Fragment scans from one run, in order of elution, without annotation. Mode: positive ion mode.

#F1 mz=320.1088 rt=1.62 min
{45.0347, 555},{45.0714, 50},{88.0238, 127},{88.0747, 53}
{89.0604, 190},{93.0713, 47},{95.0800, 435},{105.0723, 1000}
{105.1388, 45},{107.0665, 210},{111.1159, 307},{120.0876, 177}
{123.1219, 219},{257.2274, 222}

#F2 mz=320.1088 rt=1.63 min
{85.1056, 344},{89.0585, 232},{89.0868, 75},{105.0719, 1000}
{145.0956, 144},{175.0793, 403},{278.0523, 344},{278.1366, 52}

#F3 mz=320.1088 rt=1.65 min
{45.0365, 376},{57.0690, 330},{59.9517, 67},{71.0860, 333}
{83.0879, 156},{105.0736, 1000},{105.1220, 118},{107.1016, 99}
{110.0688, 117},{110.0855, 55},{152.1145, 152},{219.8250, 57}
{256.7110, 53},{279.9320, 405}

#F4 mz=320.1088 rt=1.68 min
{45.0343, 1000},{86.0332, 520},{86.0930, 54},{88.0421, 87}
{104.9757, 469},{105.0322, 102},{105.0704, 870},{109.1086, 140}
{135.1164, 243},{137.1728, 47},{148.1280, 82},{150.8496, 75}
{292.0899, 113}

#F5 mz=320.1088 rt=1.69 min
{61.0111, 363},{68.0114, 188},{69.0721, 330},{69.1014, 36}
{71.0873, 102},{81.0693, 365},{100.1130, 354},{105.0700, 1000}
{107.0924, 263},{125.1364, 48},{147.1133, 103},{196.0376, 103}
{197.9423, 52},{208.1729, 61}

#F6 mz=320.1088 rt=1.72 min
{45.0336, 446},{57.0753, 229},{67.0556, 202},{83.0897, 281}
{95.0823, 235},{105.0698, 1000},{107.0722, 707},{133.1000, 423}
{196.0742, 302},{198.1427, 216},{216.0420, 135},{225.1295, 304}
{225.1868, 65},{257.2290, 420}

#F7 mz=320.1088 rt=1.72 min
{62.9880, 43},{71.0928, 112},{89.0647, 107},{105.0665, 1000}
{105.1222, 97},{109.1065, 101},{133.1030, 250},{159.0031, 89}
{159.1138, 51},{159.9496, 39},{163.7987, 81},{194.1142, 411}
{240.1428, 137},{315.3154, 49}

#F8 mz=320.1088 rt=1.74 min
{45.0338, 705},{71.0805, 253},{72.0887, 382},{82.0633, 185}
{96.9069, 55},{105.0720, 1000},{152.1200, 187},{152.1642, 57}
{229.2868, 57},{269.0131, 124}

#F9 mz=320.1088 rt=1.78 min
{45.0357, 334},{55.9461, 28},{71.9075, 89},{89.0586, 116}
{105.0711, 1000},{105.1383, 78},{111.1151, 260},{220.0356, 113}
{279.0837, 26}

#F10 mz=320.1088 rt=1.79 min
{44.0506, 302},{67.0899, 58},{105.0712, 1000},{179.0217, 57}
{197.0923, 144},{210.8859, 41},{216.0178, 184}

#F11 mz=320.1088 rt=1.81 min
{45.0357, 145},{58.0767, 238},{71.0863, 1000},{103.0530, 287}
{105.0698, 380},{105.1052, 69},{131.1556, 88},{133.1010, 243}
{145.8826, 55},{151.0967, 116},{151.1268, 58},{248.0678, 95}
{261.1433, 191},{302.2032, 346}

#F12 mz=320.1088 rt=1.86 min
{45.0357, 525},{81.0666, 187},{105.0704, 1000},{105.1374, 84}
{109.0662, 450},{110.1019, 291},{258.1968, 459},{276.1910, 114}

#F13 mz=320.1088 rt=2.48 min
{108.9846, 67},{113.0368, 112},{114.0593, 1000},{114.1262, 93}
{128.0725, 583},{128.1506, 64},{144.0085, 218},{144.0624, 143}
{178.1340, 58}

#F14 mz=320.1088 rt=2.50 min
{57.0702, 1000},{88.0172, 122},{114.0544, 324},{114.1145, 42}
{162.0182, 135},{273.0870, 186}

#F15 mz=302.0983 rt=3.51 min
{57.0333, 158},{60.0473, 99},{98.0915, 210},{109.1041, 109}
{111.1163, 131},{125.1004, 161},{129.1062, 129},{130.0813, 116}
{142.1487, 111},{153.1277, 180},{198.1864, 202},{202.1052, 91}
{266.2513, 124},{284.2550, 1000}

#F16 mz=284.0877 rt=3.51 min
{42.0335, 272},{43.0182, 147},{55.0544, 143},{79.0552, 155}
{91.0546, 232},{93.0718, 1000},{93.1242, 88},{95.0896, 78}
{107.0878, 113},{111.0826, 307},{114.0907, 815},{135.1191, 103}
{136.0212, 146},{266.2480, 365}

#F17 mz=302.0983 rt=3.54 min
{67.0567, 403},{71.0840, 205},{85.0659, 81},{97.0688, 164}
{98.0957, 175},{99.0488, 251},{127.0479, 168},{139.1094, 101}
{144.0468, 153},{183.1340, 256},{196.2038, 113},{248.2473, 109}
{266.2499, 220},{284.2542, 1000}

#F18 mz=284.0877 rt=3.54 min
{44.0513, 567},{45.0351, 187},{56.0492, 190},{59.0510, 301}
{67.0533, 175},{70.0619, 270},{71.0883, 323},{79.0556, 1000}
{86.0971, 186},{93.0706, 503},{95.0860, 329},{128.1098, 354}
{153.0864, 362},{266.2458, 250}

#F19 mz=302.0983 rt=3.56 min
{69.0737, 338},{79.0533, 377},{81.0703, 457},{95.0864, 554}
{112.1107, 329},{119.0841, 365},{121.1034, 507},{137.1317, 223}
{149.1356, 448},{182.1893, 329},{222.2232, 406},{266.2438, 720}
{266.3077, 616},{284.2585, 1000}

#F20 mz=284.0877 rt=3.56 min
{41.0388, 642},{44.0544, 473},{55.0556, 1000},{60.0801, 332}
{69.0662, 347},{71.0536, 462},{79.0586, 436},{81.0706, 547}
{82.0689, 252},{93.0674, 636},{95.0851, 502},{133.1040, 385}
{222.2299, 522},{266.2366, 506}

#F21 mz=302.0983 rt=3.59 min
{55.0552, 638},{57.0676, 412},{69.0695, 540},{71.0504, 538}
{97.0612, 508},{98.0933, 499},{105.0740, 405},{107.0848, 728}
{121.1046, 436},{224.2045, 364},{236.2428, 474},{266.2419, 488}
{266.2895, 362},{284.2554, 1000}

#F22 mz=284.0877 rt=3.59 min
{43.0573, 239},{55.0186, 236},{55.0550, 159},{67.0582, 1000}
{69.0712, 356},{71.0559, 196},{79.0573, 729},{81.0760, 216}
{91.0514, 312},{93.0696, 154},{95.0865, 436},{109.1003, 174}
{144.1477, 164},{248.2349, 198}

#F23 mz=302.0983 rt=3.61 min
{55.0551, 154},{67.0538, 272},{83.0861, 91},{88.0757, 94}
{96.0910, 103},{107.0922, 86},{119.0832, 83},{151.1145, 288}
{184.1693, 135},{200.1711, 99},{224.2271, 94},{254.2402, 219}
{266.2486, 1000},{284.2589, 935}

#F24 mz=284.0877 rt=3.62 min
{41.0390, 363},{43.0571, 175},{44.0482, 305},{55.0195, 247}
{67.0547, 1000},{69.0707, 275},{73.0292, 174},{79.0566, 685}
{81.0720, 608},{93.0697, 383},{95.0903, 358},{97.0629, 188}
{105.0700, 261},{111.0419, 161}

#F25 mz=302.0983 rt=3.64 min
{43.0214, 118},{67.0549, 143},{81.0709, 267},{83.0871, 139}
{88.0789, 80},{95.0871, 126},{107.0831, 106},{112.1171, 44}
{125.1001, 50},{154.1545, 60},{194.1908, 100},{198.1851, 118}
{265.2256, 43},{284.2676, 1000}

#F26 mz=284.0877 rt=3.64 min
{43.0204, 510},{44.0502, 409},{55.0576, 794},{67.0570, 970}
{69.0710, 788},{73.0310, 339},{79.0546, 433},{81.0723, 516}
{91.0559, 326},{93.0720, 674},{95.0845, 1000},{98.0980, 431}
{121.1019, 343},{135.1185, 245}

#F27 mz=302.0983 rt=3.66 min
{44.0512, 475},{67.0538, 164},{69.0687, 114},{82.0729, 173}
{93.0669, 121},{95.0854, 495},{98.0984, 636},{98.1310, 134}
{121.1035, 136},{135.1169, 182},{196.2045, 289},{266.2433, 640}
{283.2488, 123},{284.2622, 1000}

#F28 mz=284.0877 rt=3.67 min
{43.0198, 515},{44.0506, 142},{53.0386, 251},{55.0568, 179}
{67.0569, 518},{69.0724, 477},{79.0566, 477},{91.0542, 640}
{93.0696, 257},{95.0866, 1000},{107.0837, 218},{111.0853, 329}
{124.1078, 137},{135.1148, 259}

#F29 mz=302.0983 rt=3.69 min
{44.0496, 242},{58.0678, 378},{71.0471, 384},{81.0709, 150}
{93.0705, 295},{95.0881, 252},{98.0959, 230},{107.0921, 327}
{175.1471, 301},{210.2142, 255},{257.2267, 293},{266.2568, 326}
{270.2396, 142},{284.2567, 1000}

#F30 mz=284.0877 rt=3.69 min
{55.0555, 597},{67.0558, 673},{68.0554, 138},{69.0721, 352}
{79.0553, 459},{81.0707, 969},{83.0890, 307},{93.0706, 1000}
{95.0886, 231},{97.0999, 179},{114.0894, 184},{121.1036, 223}
{126.1262, 178},{266.2476, 317}

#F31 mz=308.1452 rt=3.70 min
{105.0765, 157},{110.0986, 888},{119.0868, 781},{128.1136, 640}
{130.0802, 1000},{130.1471, 99},{248.1915, 666},{269.1846, 115}
{290.2466, 176}

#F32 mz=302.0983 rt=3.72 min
{55.0569, 382},{67.0547, 188},{81.0701, 849},{85.0655, 327}
{93.0672, 183},{95.0889, 502},{98.0955, 327},{121.0684, 409}
{182.1973, 251},{226.2036, 465},{244.2140, 165},{248.2297, 250}
{266.2505, 807},{284.2555, 1000}

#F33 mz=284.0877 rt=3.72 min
{41.0410, 284},{55.0568, 520},{60.0819, 156},{67.0545, 1000}
{69.0727, 170},{81.0724, 570},{83.0928, 155},{91.0593, 228}
{93.0731, 714},{95.0884, 480},{107.0874, 199},{114.0883, 157}
{121.1008, 105},{248.2327, 129}

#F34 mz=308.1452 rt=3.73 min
{56.0506, 884},{67.0548, 554},{93.0651, 402},{95.0841, 623}
{99.0844, 707},{99.1194, 104},{119.0863, 356},{128.1060, 1000}
{128.1674, 95},{290.2461, 414}

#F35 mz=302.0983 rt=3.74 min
{67.0560, 244},{79.0592, 146},{97.1064, 245},{107.0776, 107}
{109.1027, 513},{112.0469, 212},{122.0728, 115},{135.1170, 115}
{136.1132, 389},{196.2107, 291},{240.2358, 105},{266.2434, 436}
{284.2606, 1000},{299.7152, 103}

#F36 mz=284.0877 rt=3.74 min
{41.0396, 458},{43.0594, 376},{57.0359, 362},{67.0570, 612}
{69.0684, 245},{70.0642, 287},{71.0512, 347},{79.0563, 275}
{81.0713, 965},{95.0865, 1000},{105.0705, 417},{121.1003, 331}
{166.0726, 245},{266.2433, 264}

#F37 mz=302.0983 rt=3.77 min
{44.0503, 60},{45.0313, 167},{55.0586, 30},{57.0349, 165}
{67.0561, 41},{88.0760, 157},{98.1027, 67},{102.0935, 70}
{226.2124, 85},{240.2366, 45},{240.2649, 37},{266.2530, 326}
{282.1239, 29},{284.2602, 1000}

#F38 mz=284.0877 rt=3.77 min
{55.0569, 331},{56.0525, 159},{57.0386, 121},{60.0843, 163}
{67.0555, 1000},{69.0738, 222},{77.0407, 159},{79.0536, 425}
{81.0707, 744},{93.0703, 209},{95.0860, 547},{105.0732, 119}
{115.0771, 227},{225.2092, 134}

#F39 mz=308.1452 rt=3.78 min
{44.0505, 821},{91.0549, 224},{107.0871, 629},{112.1168, 488}
{190.1612, 394},{190.1976, 133},{213.1710, 1000},{242.8502, 97}
{290.2473, 233}

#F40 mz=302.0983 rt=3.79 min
{44.0534, 508},{45.0327, 476},{67.0581, 677},{69.0697, 111}
{71.0483, 124},{71.0620, 80},{98.1039, 170},{166.0879, 213}
{210.2293, 150},{254.2541, 370},{258.2728, 136},{266.2443, 212}
{267.2612, 118},{284.2616, 1000}

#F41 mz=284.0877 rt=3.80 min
{44.0500, 810},{55.0536, 377},{56.0493, 311},{67.0564, 1000}
{77.0469, 210},{79.0570, 524},{81.0729, 586},{82.0679, 240}
{93.0701, 323},{95.0864, 571},{98.1013, 452},{105.0682, 233}
{109.1033, 278},{266.2531, 400}

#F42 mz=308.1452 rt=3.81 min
{70.0664, 207},{70.0930, 61},{81.0710, 715},{117.0720, 88}
{201.2231, 144},{208.1763, 1000},{208.2547, 114},{222.1826, 192}
{252.2328, 177},{290.2408, 892}

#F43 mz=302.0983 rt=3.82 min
{67.0563, 451},{69.0688, 454},{83.0891, 1000},{95.0842, 794}
{98.0959, 375},{109.1006, 504},{113.0925, 355},{149.1359, 316}
{209.1326, 401},{212.1971, 192},{213.0900, 553},{233.9276, 207}
{254.2294, 379},{284.2567, 620}

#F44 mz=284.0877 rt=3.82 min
{55.0555, 676},{57.0365, 290},{67.0551, 973},{83.0840, 293}
{91.0564, 771},{93.0681, 892},{95.0884, 1000},{96.0845, 324}
{97.0670, 265},{97.0964, 324},{98.0925, 389},{105.0733, 242}
{140.1423, 225},{266.2470, 399}

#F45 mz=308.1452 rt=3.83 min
{85.0607, 1000},{85.1041, 121},{129.0761, 756},{173.1184, 441}
{252.2436, 333},{290.2442, 652}

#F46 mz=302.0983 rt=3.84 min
{57.0337, 607},{185.9289, 123},{216.0195, 69},{236.0325, 88}
{266.2523, 1000},{270.2523, 160},{284.2595, 942}

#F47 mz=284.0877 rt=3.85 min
{43.0187, 533},{55.0551, 916},{57.0323, 542},{67.0552, 1000}
{69.0700, 466},{70.0730, 347},{81.0724, 783},{95.0848, 274}
{98.0929, 355},{105.0711, 342},{114.0879, 338},{135.1201, 237}
{149.1314, 291},{266.2414, 246}

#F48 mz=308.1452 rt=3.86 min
{56.0501, 797},{56.0736, 124},{91.0578, 1000},{124.1222, 719}
{248.1933, 466},{248.2447, 130}

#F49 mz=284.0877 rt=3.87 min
{43.0182, 320},{44.0519, 284},{55.0537, 431},{57.0530, 248}
{67.0567, 1000},{69.0730, 458},{71.0490, 236},{81.0732, 364}
{85.0625, 301},{91.0564, 569},{93.0682, 845},{95.0848, 483}
{109.1037, 301},{254.2501, 286}

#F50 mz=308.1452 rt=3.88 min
{67.0582, 282},{67.0823, 87},{91.0513, 231},{93.0704, 623}
{93.1217, 98},{105.0653, 520},{112.1143, 433},{117.0665, 854}
{117.1152, 134},{128.1432, 383},{168.1357, 1000},{248.2127, 297}
{290.2625, 476}

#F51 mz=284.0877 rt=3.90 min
{41.0414, 426},{43.0547, 444},{55.0599, 422},{60.0866, 441}
{67.0519, 432},{79.0557, 386},{81.0723, 324},{83.0918, 299}
{93.0747, 612},{95.0864, 1000},{98.0965, 290},{105.0713, 564}
{109.0902, 465},{116.0970, 424}

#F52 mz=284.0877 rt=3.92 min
{57.0701, 448},{67.0583, 286},{77.0403, 188},{79.0491, 311}
{85.0670, 294},{93.0718, 273},{95.0877, 401},{107.0857, 1000}
{113.1077, 454},{114.0867, 228},{135.1073, 201},{182.1562, 224}
{248.2036, 404},{254.2410, 262}

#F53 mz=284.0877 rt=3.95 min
{41.0380, 51},{43.0563, 281},{55.0542, 187},{60.0816, 248}
{67.0551, 205},{70.0670, 1000},{93.0730, 79},{95.0886, 107}
{114.0923, 428},{114.1334, 65},{124.1182, 179},{124.1682, 40}

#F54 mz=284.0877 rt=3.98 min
{55.0556, 1000},{57.0362, 811},{57.0695, 500},{58.0679, 550}
{59.0471, 569},{59.0677, 212},{67.0594, 554},{70.0515, 566}
{79.0562, 466},{81.0747, 159},{93.0704, 184},{114.0870, 559}
{152.1401, 167},{254.2432, 386}

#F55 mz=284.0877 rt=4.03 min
{43.0190, 156},{43.0594, 152},{55.0562, 1000},{107.0705, 382}
{109.1019, 570},{207.8658, 91},{264.2362, 281},{264.2890, 55}
{266.2388, 180},{267.9711, 47}

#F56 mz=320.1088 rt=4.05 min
{67.0592, 422},{91.0545, 1000},{91.1169, 84},{139.0971, 65}
{177.2143, 57},{215.9607, 60},{227.2181, 266},{228.1935, 890}
{228.2353, 513},{274.1654, 115},{285.2440, 139}

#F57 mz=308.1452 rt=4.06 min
{95.0822, 114},{95.1237, 78},{122.0628, 1000},{145.0897, 327}
{160.1066, 952},{186.1093, 131}

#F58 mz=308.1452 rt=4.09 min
{122.0613, 1000},{122.1234, 62},{122.1630, 45},{122.9315, 170}
{122.9586, 42},{144.1045, 174},{145.0938, 203},{146.0228, 62}
{160.1117, 188},{172.0914, 245}

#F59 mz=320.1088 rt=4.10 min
{58.0658, 1000},{91.0554, 726},{182.1107, 296},{182.1581, 88}
{201.9076, 71},{228.8666, 70},{233.2307, 231},{302.2553, 77}

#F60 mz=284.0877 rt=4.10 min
{55.0538, 186},{67.0557, 188},{70.0622, 393},{81.0702, 51}
{96.0804, 74},{114.0915, 1000},{147.1147, 225},{240.1074, 56}

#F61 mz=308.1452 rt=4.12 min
{55.0540, 335},{77.0385, 372},{77.0868, 50},{122.0599, 212}
{123.0669, 122},{145.0893, 622},{160.1129, 1000}

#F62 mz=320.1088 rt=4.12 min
{71.0490, 488},{71.0752, 158},{85.1010, 509},{91.0535, 1000}
{95.0883, 346},{178.0949, 58},{202.2068, 120},{218.7839, 144}
{228.2266, 282},{228.2795, 83},{310.0077, 91}

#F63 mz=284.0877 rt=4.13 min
{43.0543, 399},{55.0566, 933},{56.0500, 169},{67.0580, 128}
{69.0688, 249},{70.0697, 345},{83.0899, 427},{96.0812, 390}
{99.0677, 392},{109.1066, 394},{112.1095, 217},{113.1044, 462}
{114.0924, 1000},{266.2423, 245}

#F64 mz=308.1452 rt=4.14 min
{79.0537, 356},{94.0429, 288},{122.0584, 708},{158.1009, 231}
{159.1114, 70},{160.1147, 1000},{160.1944, 66},{168.7889, 28}
{179.1801, 53},{244.2066, 137},{244.2551, 64},{272.8125, 37}
{290.8867, 35},{308.1455, 77}

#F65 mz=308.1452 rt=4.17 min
{77.0427, 214},{94.0436, 138},{122.0618, 878},{122.1629, 41}
{145.0905, 50},{159.8498, 43},{160.1149, 1000},{171.0894, 232}

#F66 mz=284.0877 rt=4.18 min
{55.0164, 261},{55.0556, 403},{58.0682, 463},{60.0814, 297}
{81.0764, 198},{83.0860, 221},{85.0668, 270},{93.0690, 416}
{97.1016, 470},{114.0916, 1000},{117.0543, 236},{126.1322, 230}
{196.1671, 323},{197.1709, 229}

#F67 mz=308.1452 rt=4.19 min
{91.0533, 453},{94.0566, 403},{94.1153, 49},{94.1319, 44}
{122.0580, 1000},{150.1252, 78},{159.1243, 71},{160.1170, 581}
{160.1670, 71},{171.0911, 42},{276.1696, 257},{293.1884, 177}

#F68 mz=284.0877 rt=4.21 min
{55.0559, 1000},{58.0651, 182},{67.0571, 521},{69.0707, 427}
{72.0866, 169},{81.0706, 246},{84.0906, 115},{96.0893, 315}
{106.0326, 164},{107.0916, 201},{114.0930, 237},{209.1563, 125}
{224.1946, 247},{225.2072, 149}

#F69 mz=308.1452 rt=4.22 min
{122.0615, 967},{122.1085, 179},{122.1635, 43},{145.0890, 572}
{160.1142, 1000},{171.0979, 244},{184.1328, 199},{234.1203, 267}
{245.2062, 256},{278.2442, 496},{293.1176, 196},{298.9911, 51}

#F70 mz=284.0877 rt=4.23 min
{55.0558, 1000},{58.0645, 493},{67.0554, 621},{69.0726, 885}
{81.0716, 784},{83.0855, 780},{85.0660, 420},{85.1013, 299}
{93.0707, 246},{107.0852, 811},{114.0931, 363},{196.1654, 206}
{224.2024, 219},{225.2048, 218}

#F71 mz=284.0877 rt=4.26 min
{55.0574, 1000},{67.0557, 970},{68.0580, 143},{69.0701, 283}
{70.0774, 200},{81.0727, 962},{83.0855, 505},{85.0668, 317}
{94.0743, 288},{95.0893, 180},{107.0887, 268},{114.0969, 153}
{150.1339, 184},{225.2115, 416}

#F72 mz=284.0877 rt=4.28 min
{41.0423, 335},{43.0539, 247},{55.0565, 1000},{58.0663, 237}
{67.0551, 406},{69.0723, 441},{79.0609, 233},{81.0701, 497}
{82.0755, 382},{83.0852, 573},{85.0667, 205},{107.0856, 309}
{224.2072, 371},{225.2031, 449}

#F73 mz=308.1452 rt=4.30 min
{89.9986, 93},{122.0616, 526},{145.0859, 1000},{145.1456, 120}
{160.1151, 498},{252.1426, 647},{272.1617, 461},{290.2476, 127}

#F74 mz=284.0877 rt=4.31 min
{55.0556, 1000},{57.0731, 175},{58.0674, 218},{67.0553, 841}
{69.0730, 342},{81.0699, 619},{83.0875, 682},{84.0906, 231}
{85.0637, 185},{93.0697, 518},{107.0865, 718},{114.0908, 381}
{224.2031, 801},{225.2091, 350}

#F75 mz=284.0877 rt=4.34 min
{41.0403, 92},{55.0553, 1000},{58.0664, 121},{67.0564, 299}
{69.0713, 339},{81.0737, 279},{83.0871, 183},{84.0542, 89}
{93.0730, 152},{95.0877, 134},{98.1054, 90},{108.0893, 106}
{224.1975, 92},{225.2088, 192}

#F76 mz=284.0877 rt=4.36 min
{43.0560, 91},{55.0567, 1000},{58.0688, 135},{67.0546, 322}
{68.0589, 162},{69.0704, 587},{71.0870, 93},{81.0715, 357}
{82.0720, 98},{83.0893, 543},{99.0842, 105},{114.0936, 99}
{149.1306, 199},{224.2023, 147}

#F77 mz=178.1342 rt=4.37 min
{42.0316, 510},{44.0521, 1000},{67.0558, 428},{82.0533, 619}
{91.0557, 366},{93.0635, 658},{94.0680, 920},{96.0698, 395}
{97.0752, 524},{106.0638, 407},{108.0859, 873},{109.0777, 444}
{135.0914, 627},{178.1364, 934}

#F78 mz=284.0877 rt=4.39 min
{41.0386, 442},{43.0565, 988},{55.0517, 452},{57.0349, 326}
{67.0561, 1000},{68.0617, 449},{79.0503, 364},{81.0697, 815}
{83.0858, 479},{93.0734, 331},{107.0846, 517},{114.0919, 514}
{149.1291, 720},{225.2081, 902}

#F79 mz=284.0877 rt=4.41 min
{55.0560, 221},{57.0354, 321},{57.0731, 417},{58.0669, 198}
{67.0562, 1000},{69.0726, 229},{79.0531, 530},{81.0714, 572}
{83.0500, 200},{85.0855, 345},{96.0819, 200},{107.0812, 284}
{114.0961, 395},{137.1132, 192}

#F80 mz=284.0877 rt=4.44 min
{43.0575, 454},{55.0541, 818},{67.0566, 1000},{68.0580, 240}
{81.0687, 318},{85.0857, 325},{93.0718, 508},{93.1181, 98}
{95.0843, 340},{95.1108, 121},{97.0606, 209},{107.0848, 415}
{122.1002, 118},{224.2055, 386}

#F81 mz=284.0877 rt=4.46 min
{67.0572, 1000},{69.0496, 95},{69.0683, 96},{71.0505, 579}
{71.0961, 50},{84.0883, 555},{92.0556, 136},{93.0714, 341}
{93.1131, 82},{107.0912, 575},{150.1327, 669},{150.1939, 101}

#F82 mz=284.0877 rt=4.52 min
{55.0551, 1000},{56.0587, 99},{57.0708, 615},{58.0676, 238}
{60.0848, 282},{67.0565, 577},{94.0780, 202},{96.0858, 620}
{97.1004, 278},{125.0559, 389},{150.1362, 618}

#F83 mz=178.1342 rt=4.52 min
{42.0353, 202},{44.0512, 1000},{56.0511, 351},{67.0557, 256}
{80.0508, 398},{91.0572, 250},{106.0660, 199},{108.0813, 567}
{121.0784, 305},{133.0768, 193},{135.0927, 322},{137.1089, 261}
{176.1190, 278},{178.1358, 874}

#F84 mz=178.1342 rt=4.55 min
{41.0415, 213},{44.0513, 1000},{56.0517, 323},{65.0398, 260}
{67.0560, 403},{70.0662, 346},{80.0510, 490},{81.0722, 217}
{91.0570, 211},{108.0826, 826},{121.0778, 243},{135.0937, 372}
{176.1215, 242},{178.1362, 803}

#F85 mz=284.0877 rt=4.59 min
{55.0548, 765},{60.0822, 1000},{69.0690, 318},{69.0988, 52}
{73.0298, 190},{96.0815, 550},{96.1088, 141},{114.0980, 477}
{168.0255, 48}

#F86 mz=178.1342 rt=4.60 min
{42.0352, 284},{44.0514, 1000},{56.0510, 300},{67.0556, 358}
{70.0684, 511},{79.0523, 273},{80.0502, 416},{108.0826, 527}
{109.0768, 228},{121.0790, 601},{123.0924, 191},{135.0918, 619}
{176.1199, 242},{178.1380, 772}

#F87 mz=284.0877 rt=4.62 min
{55.0582, 327},{81.0712, 304},{83.0841, 182},{83.1145, 46}
{149.1384, 169},{206.1907, 1000},{220.2015, 140},{221.2176, 55}

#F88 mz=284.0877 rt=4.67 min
{41.0360, 127},{55.0550, 679},{60.0855, 232},{114.0967, 226}
{164.1369, 444},{178.1595, 78},{206.1914, 1000},{220.2023, 169}
{225.2050, 298}

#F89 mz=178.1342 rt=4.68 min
{42.0358, 127},{44.0513, 1000},{56.0522, 154},{65.0393, 157}
{67.0571, 463},{80.0516, 344},{91.0552, 248},{93.0565, 219}
{108.0829, 483},{109.0750, 162},{121.0770, 223},{135.0933, 216}
{176.1193, 226},{178.1368, 703}

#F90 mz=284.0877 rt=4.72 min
{43.0551, 294},{56.0460, 150},{57.0712, 102},{58.0651, 262}
{71.0823, 246},{96.0855, 101},{98.1041, 101},{114.0879, 164}
{120.0651, 101},{150.1265, 188},{177.1432, 120},{204.9775, 147}
{206.1933, 1000},{220.2053, 889}

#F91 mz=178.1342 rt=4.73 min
{44.0519, 1000},{55.0524, 212},{67.0546, 396},{80.0490, 199}
{91.0578, 255},{93.0587, 200},{107.0720, 217},{108.0821, 364}
{110.0910, 222},{121.0757, 277},{134.0836, 231},{135.0885, 543}
{137.1098, 245},{178.1358, 954}

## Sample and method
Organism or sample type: Colostethus imbricolus
Instrument: 6520 Quadrupole Time-of-Flight LC/MS
This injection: method: 30 min gradient; material: skin
Dataset: Colostethus imbricolus - SBCN column
